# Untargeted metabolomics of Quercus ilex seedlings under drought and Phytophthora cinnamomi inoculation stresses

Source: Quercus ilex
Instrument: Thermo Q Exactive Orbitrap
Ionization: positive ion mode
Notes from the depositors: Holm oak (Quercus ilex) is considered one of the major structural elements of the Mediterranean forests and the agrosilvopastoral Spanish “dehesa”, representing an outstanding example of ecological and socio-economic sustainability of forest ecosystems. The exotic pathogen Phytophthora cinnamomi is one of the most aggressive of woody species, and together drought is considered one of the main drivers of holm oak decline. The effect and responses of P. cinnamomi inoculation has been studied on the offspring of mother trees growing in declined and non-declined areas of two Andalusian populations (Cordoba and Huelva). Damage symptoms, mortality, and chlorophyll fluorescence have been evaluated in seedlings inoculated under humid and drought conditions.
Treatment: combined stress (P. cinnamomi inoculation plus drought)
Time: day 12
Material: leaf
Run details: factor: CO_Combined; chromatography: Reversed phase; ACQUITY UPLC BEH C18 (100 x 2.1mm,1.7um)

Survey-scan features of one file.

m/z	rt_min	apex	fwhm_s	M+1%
202.9798	0.39	4.3e6	1	-
216.9956	0.39	4.2e6	1	-
153.0330	0.39	3.4e6	4	-
170.9899	0.39	3.2e6	2	-
167.0127	0.39	3.2e6	4	-
93.0124	0.39	3.1e6	3	-
156.9744	0.39	2.0e6	1	-
185.0056	0.39	1.8e6	1	-
186.9670	0.39	1.8e6	2	-
200.9825	0.39	1.7e6	2	-
135.0230	0.39	1.5e6	3	-
189.0004	0.39	1.2e6	1	-
111.0092	0.39	1.1e7	1	-
284.9703	0.39	4.2e6	2	-
270.9546	0.39	2.8e6	2	-
235.9460	0.39	1.6e6	1	-
166.9586	0.39	1.5e6	1	-
207.9853	0.39	1.4e6	2	-
263.9407	0.39	1.4e6	2	-
298.9859	0.39	1.3e6	2	-
192.9770	0.40	3.1e6	3	-
249.9617	0.40	1.6e6	3	-
206.9927	0.40	3.4e6	3	-
119.6352	0.40	3.0e6	2	-
118.4084	0.40	2.9e6	2	-
133.7613	0.40	1.5e6	2	-
162.0326	0.40	1.3e6	2	-
104.4966	0.40	1.3e6	2	-
73.0132	0.41	7.3e6	2	-
382.9274	0.41	5.1e6	2	-
181.0015	0.41	3.1e6	2	-
170.0295	0.41	3.1e6	3	-
148.0270	0.41	3.0e6	2	-
118.4062	0.41	2.9e6	2	-
156.0502	0.41	2.9e6	2	-
70.9975	0.41	2.9e6	2	-
384.9248	0.41	2.3e6	2	-
132.0502	0.41	2.3e6	2	-
132.3116	0.41	1.9e6	2	-
498.9067	0.41	1.8e6	2	-
140.9521	0.41	1.6e6	3	-
193.0554	0.41	1.5e6	2	-
84.0111	0.41	1.3e6	2	-
160.0451	0.41	1.2e7	2	12
248.9763	0.41	1.1e7	2	12
129.0030	0.41	7.7e6	2	16
166.0247	0.41	7.5e6	2	13
300.9737	0.41	6.8e6	2	-
106.9629	0.41	4.9e6	2	-
166.9861	0.41	4.0e6	2	-
251.1597	0.41	3.2e6	2	-
398.9051	0.41	3.0e6	2	-
328.9685	0.41	2.8e6	2	32
188.0401	0.41	2.0e6	2	-
205.0041	0.41	1.9e6	2	-
116.0373	0.41	1.8e6	3	-
426.9003	0.41	1.8e6	2	-
261.0452	0.41	1.6e6	2	-
348.9410	0.41	1.5e6	2	-
175.0448	0.41	1.5e6	2	-
346.9792	0.41	1.4e6	2	-
512.8855	0.41	1.3e6	2	-
119.6326	0.41	1.3e6	2	-
411.9237	0.41	1.2e6	2	-
124.0144	0.42	1.2e7	2	12
100.0241	0.42	1.1e7	3	-
256.0147	0.42	8.7e6	2	29
223.9885	0.42	8.3e6	2	23
268.9473	0.42	7.4e6	2	-
400.9382	0.42	7.1e6	2	-
198.9396	0.42	6.9e6	2	-
70.9794	0.42	6.7e6	2	-
82.0135	0.42	6.0e6	2	-
115.0238	0.42	6.0e6	2	17
288.9553	0.42	5.3e6	2	28
236.9939	0.42	4.6e6	2	-
159.0499	0.42	4.5e6	3	-
131.9610	0.42	4.4e6	3	-
173.0655	0.42	4.4e6	2	-
222.9783	0.42	4.3e6	2	-
402.9352	0.42	4.2e6	2	39
414.9538	0.42	4.2e6	2	-
174.0243	0.42	4.2e6	2	-
401.9393	0.42	4.1e6	2	-
149.9716	0.42	3.6e6	2	-
140.9613	0.42	3.5e6	3	-
270.9447	0.42	3.4e6	2	-
383.9286	0.42	3.1e6	2	-
122.0235	0.42	2.9e6	2	-
496.9076	0.42	2.9e6	2	-
269.9481	0.42	2.9e6	2	-
157.0147	0.42	2.8e6	2	-
302.9711	0.42	2.8e6	2	28
239.9661	0.42	2.7e6	2	-
415.9547	0.42	2.7e6	2	-
314.9527	0.42	2.5e6	3	-
118.0346	0.42	2.4e6	3	-
245.9413	0.42	2.2e6	2	-
416.9513	0.42	2.2e6	2	-
171.9912	0.42	2.1e6	3	-
124.0242	0.42	2.1e6	2	-
497.9092	0.42	2.1e6	2	-
138.9912	0.42	2.0e6	2	-
182.9020	0.42	1.9e6	2	-
312.9199	0.42	1.9e6	2	-
284.9249	0.42	1.8e6	2	-
152.0356	0.42	1.8e6	3	-
108.9618	0.42	1.7e6	2	-
89.1071	0.42	1.7e6	2	-
332.9636	0.42	1.7e6	2	-
117.9455	0.42	1.7e6	3	-
263.9518	0.42	1.6e6	2	-
251.0096	0.42	1.6e6	2	-
141.0392	0.42	1.5e6	2	-
470.9114	0.42	1.5e6	2	-
261.0302	0.42	1.4e6	2	-
158.9719	0.42	1.4e6	3	-
231.9257	0.42	1.4e6	2	-
328.8977	0.42	1.4e6	1	-
149.9525	0.42	1.3e6	3	-
249.9360	0.42	1.3e6	2	-
240.9165	0.42	1.2e6	2	-
410.9224	0.42	1.2e6	2	-
417.9524	0.42	1.2e6	2	-
582.8933	0.42	1.2e6	2	-
152.0456	0.42	1.2e7	2	16
152.0092	0.42	5.8e6	2	-
287.9587	0.42	5.5e6	2	-
109.0343	0.42	5.1e6	3	-
174.0608	0.42	3.8e6	3	-
330.9304	0.42	3.7e6	2	-
127.0342	0.42	3.6e6	3	-
262.9918	0.42	3.2e6	2	-
301.9743	0.42	2.8e6	2	-
155.0291	0.42	2.7e6	2	-
141.0135	0.42	2.6e6	2	-
144.9806	0.42	2.5e6	2	-
88.9523	0.42	2.2e6	3	-
77.0081	0.42	2.1e6	3	-
260.9938	0.42	2.0e6	2	-
208.9885	0.42	1.9e6	2	-
163.9872	0.42	1.9e6	2	-
254.9323	0.42	1.8e6	2	-
138.9890	0.42	1.7e6	2	-
468.9131	0.42	1.7e6	2	-
469.9137	0.42	1.5e6	2	-
316.9507	0.42	1.5e6	2	-
177.0066	0.42	1.4e6	2	-
72.0806	0.42	1.2e6	2	-
109.0048	0.42	1.2e6	2	-
194.9732	0.42	1.1e6	2	-
135.9561	0.43	1.1e6	3	-
130.0859	0.43	3.7e6	1	-
199.1074	0.43	3.0e6	1	-
268.9599	0.43	2.6e6	1	-
304.8916	0.44	1.1e7	1	-
236.9042	0.44	8.2e6	1	-
288.9178	0.44	7.3e6	1	-
218.0421	0.44	6.6e6	2	-
204.9566	0.44	5.3e6	1	-
220.9302	0.44	4.1e6	1	-
272.9433	0.44	2.4e6	3	-
189.1593	0.44	2.2e6	1	-
243.0934	0.44	1.6e6	1	-
124.9224	0.44	1.1e7	1	-
266.1593	0.44	8.4e6	3	11
235.0563	0.44	5.7e6	1	-
197.1006	0.44	5.4e6	2	-
226.9510	0.44	3.4e6	1	-
158.9636	0.44	2.5e6	1	-
201.0353	0.45	6.2e6	1	-
267.0556	0.45	5.2e6	1	-
344.9462	0.45	3.3e6	4	-
281.0712	0.45	2.7e6	1	-
262.0682	0.45	1.9e6	2	-
144.0628	0.45	1.4e6	1	-
177.0243	0.45	1.2e7	1	-
174.8956	0.45	2.2e6	1	-
158.9216	0.45	1.6e6	1	-
112.8955	0.45	1.5e6	1	-
233.0502	0.46	6.4e6	1	-
364.1209	0.46	5.9e6	1	-
335.0931	0.46	4.7e6	1	-
169.0579	0.46	3.4e6	1	-
139.0687	0.46	3.3e6	1	-
337.1710	0.46	1.0e7	2	15
351.1464	0.46	9.7e6	2	-
171.0834	0.46	9.4e6	1	-
122.0809	0.46	8.8e6	2	-
263.0731	0.46	8.7e6	2	-
221.0415	0.46	5.1e6	2	-
224.1123	0.46	5.1e6	2	-
335.1518	0.46	3.5e6	1	-
333.0688	0.46	3.4e6	1	-
317.0949	0.46	3.4e6	2	-
293.0838	0.46	3.3e6	1	-
164.1278	0.46	3.2e6	2	-
76.0391	0.46	2.9e6	2	-
176.1159	0.46	2.7e6	3	-
385.0910	0.46	2.6e6	2	-
290.0752	0.46	2.3e6	1	-
275.0880	0.46	2.2e6	1	-
104.6104	0.46	2.0e6	1	-
170.0418	0.46	1.9e6	1	-
103.6063	0.46	1.9e6	2	-
283.0852	0.46	1.7e6	1	-
110.0709	0.46	1.7e6	2	-
152.0913	0.46	1.5e6	1	-
217.0889	0.46	1.5e6	1	-
185.0416	0.46	1.5e6	3	-
192.0549	0.46	1.4e6	2	-
290.0638	0.46	1.4e6	2	-
240.1071	0.46	1.3e6	2	-
367.1407	0.47	9.5e6	1	-
279.0470	0.47	8.3e6	2	-
162.0756	0.47	7.0e6	5	-
254.1228	0.47	6.3e6	2	-
261.0574	0.47	6.3e6	1	-
459.1809	0.47	5.9e6	2	-
189.0365	0.47	5.7e6	2	-
74.0233	0.47	5.2e6	2	-
88.0390	0.47	4.8e6	2	-
134.0575	0.47	4.0e6	2	-
213.0963	0.47	3.9e6	3	-
245.0738	0.47	3.5e6	1	-
414.0444	0.47	2.6e6	2	-
86.0597	0.47	2.5e6	2	-
363.1130	0.47	2.5e6	1	-
318.1290	0.47	2.4e6	1	-
258.1442	0.47	2.0e6	1	-
205.0104	0.47	1.8e6	1	-
345.1383	0.47	1.6e6	2	-
201.6912	0.47	1.3e6	1	-
176.1025	0.47	1.1e7	2	-
277.1024	0.47	1.1e7	2	-
84.0441	0.47	7.6e6	2	-
266.1228	0.47	7.6e6	2	-
259.0919	0.47	7.3e6	2	-
159.0628	0.47	7.1e6	7	-
159.0760	0.47	6.4e6	2	-
490.1754	0.47	6.2e6	2	-
265.1024	0.47	5.9e6	2	-
268.1021	0.47	5.9e6	3	-
432.1702	0.47	5.3e6	2	-
304.1497	0.47	5.0e6	2	-
300.1282	0.47	4.8e6	2	-
225.0152	0.47	4.1e6	2	-
221.1126	0.47	3.7e6	1	-
91.0387	0.47	3.7e6	5	-
256.1018	0.47	3.7e6	2	-
238.0916	0.47	3.1e6	5	-
74.0598	0.47	3.1e6	3	-
343.1228	0.47	3.0e6	2	-
543.1309	0.47	2.9e6	2	-
277.0316	0.47	2.9e6	2	-
191.0657	0.47	2.4e6	4	-
70.0366	0.47	1.6e6	4	-
275.1231	0.47	1.5e6	3	-
258.1090	0.47	1.4e6	3	-
247.0917	0.47	1.4e6	1	-
418.1543	0.47	1.4e6	2	-
416.1753	0.47	1.4e6	2	-
164.0913	0.48	1.1e7	2	-
289.0912	0.48	1.1e7	1	18
192.0861	0.48	1.0e7	3	9
264.1071	0.48	9.9e6	1	-
87.0438	0.48	7.5e6	5	-
153.0754	0.48	7.2e6	2	-
271.0805	0.48	7.0e6	1	-
81.0332	0.48	6.9e6	3	-
176.0913	0.48	6.4e6	2	-
342.1387	0.48	5.9e6	2	-
73.0281	0.48	5.6e6	3	-
124.0390	0.48	5.6e6	2	-
183.0859	0.48	5.3e6	3	-
286.1126	0.48	5.2e6	2	-
223.0919	0.48	5.1e6	2	-
527.1571	0.48	4.7e6	1	-
202.0705	0.48	4.6e6	2	-
225.1075	0.48	4.6e6	1	-
292.1020	0.48	4.5e6	4	-
178.0705	0.48	4.3e6	4	-
337.1111	0.48	4.1e6	2	-
441.0991	0.48	3.6e6	1	-
307.1014	0.48	3.3e6	1	-
250.0914	0.48	3.3e6	2	-
462.1806	0.48	3.3e6	2	-
448.1651	0.48	3.3e6	2	-
351.0680	0.48	3.2e6	1	-
344.1542	0.48	3.1e6	2	-
235.0918	0.48	3.0e6	2	-
185.0443	0.48	2.9e6	2	-
279.0816	0.48	2.8e6	2	-
247.0806	0.48	2.7e6	1	-
208.0811	0.48	2.6e6	3	-
259.0810	0.48	2.6e6	2	-
223.0594	0.48	2.5e6	1	-
253.0701	0.48	2.5e6	1	-
228.1071	0.48	2.5e6	2	-
423.0890	0.48	2.5e6	1	-
328.1054	0.48	2.3e6	2	-
296.0972	0.48	2.3e6	3	-
273.0634	0.48	2.2e6	1	-
487.1638	0.48	2.2e6	1	-
223.0807	0.48	1.9e6	3	-
123.0648	0.48	1.8e6	2	-
167.0335	0.48	1.8e6	2	-
257.1124	0.48	1.7e6	1	-
194.1018	0.48	1.7e6	3	-
457.1654	0.48	1.5e6	2	-
195.0862	0.48	1.4e6	5	-
347.0941	0.48	1.4e6	1	-
216.0860	0.48	1.3e6	4	-
255.0969	0.48	1.1e7	2	-
117.0543	0.48	1.0e7	5	-
191.1021	0.48	8.3e6	2	-
272.0871	0.48	8.0e6	2	-
113.0706	0.48	6.6e6	2	-
379.1204	0.48	6.2e6	3	-
113.0230	0.48	6.2e6	4	-
123.0549	0.48	5.8e6	2	-
296.1334	0.48	5.2e6	2	-
132.0764	0.48	4.2e6	1	-
144.0651	0.48	4.1e6	3	-
93.0544	0.48	3.8e6	1	-
110.0598	0.48	3.5e6	2	-
377.1044	0.48	3.4e6	2	-
128.0702	0.48	3.0e6	5	-
179.0545	0.48	2.8e6	4	-
159.0285	0.48	2.7e6	4	-
280.1021	0.48	2.1e6	3	-
287.1231	0.48	1.9e6	2	-
141.0655	0.48	1.6e6	2	-
190.0705	0.48	1.5e6	3	-
70.0649	0.49	1.2e7	2	-
407.1151	0.49	1.1e7	4	-
264.0708	0.49	7.7e6	2	-
131.1176	0.49	7.7e6	1	-
253.1024	0.49	7.2e6	3	-
302.1340	0.49	6.8e6	2	-
357.1383	0.49	5.6e6	2	-
205.0814	0.49	4.3e6	4	-
186.0756	0.49	4.1e6	3	-
355.1229	0.49	3.6e6	2	-
117.0673	0.49	3.1e6	1	-
199.0707	0.49	2.8e6	2	-
141.0179	0.49	2.8e6	4	-
391.1414	0.49	2.3e6	1	-
312.1282	0.49	1.8e6	3	-
368.1544	0.49	1.5e6	4	-
257.0686	0.49	1.4e6	3	-
384.1488	0.49	1.3e6	1	-
168.0651	0.49	1.2e6	3	-
385.1331	0.49	8.5e6	1	-
291.1293	0.49	8.3e6	2	-
113.0594	0.49	8.2e6	4	-
278.1228	0.49	8.0e6	2	-
256.0809	0.49	8.0e6	2	-
194.1172	0.49	6.3e6	2	-
259.1283	0.49	5.7e6	2	-
229.0813	0.49	5.6e6	2	-
103.0387	0.49	5.4e6	4	-
249.0712	0.49	5.4e6	3	-
308.1334	0.49	4.7e6	2	-
199.0632	0.49	4.6e6	3	-
314.0910	0.49	4.4e6	1	-
161.0916	0.49	4.2e6	2	-
202.1069	0.49	4.1e6	2	-
112.0867	0.49	3.8e6	1	-
218.1018	0.49	3.8e6	2	-
205.1178	0.49	3.8e6	2	-
244.0923	0.49	3.8e6	2	-
194.1383	0.49	3.6e6	2	-
174.0392	0.49	3.1e6	3	-
465.0655	0.49	3.0e6	2	-
114.0911	0.49	2.9e6	2	-
74.0962	0.49	2.9e6	1	-
338.1073	0.49	2.7e6	2	-
315.0704	0.49	2.4e6	2	-
174.1121	0.49	2.4e6	2	-
176.1277	0.49	2.2e6	1	-
152.0563	0.49	2.2e6	2	-
349.1710	0.49	2.2e6	2	-
161.0440	0.49	2.1e6	5	-
189.0501	0.49	2.1e6	3	-
90.0911	0.49	2.1e6	1	-
190.1069	0.49	2.1e6	3	-
303.0128	0.49	2.1e6	2	-
217.1290	0.49	2.0e6	1	-
227.0577	0.49	1.8e6	3	-
173.0916	0.49	1.4e6	2	-
607.2064	0.49	1.3e6	1	-
262.0914	0.49	1.2e6	2	-
241.1540	0.50	1.1e7	2	-
150.0771	0.50	8.9e6	2	-
112.0471	0.50	8.8e6	4	-
149.0805	0.50	7.2e6	3	-
119.0700	0.50	7.0e6	3	-
167.0909	0.50	6.1e6	3	-
137.0585	0.50	4.7e6	2	-
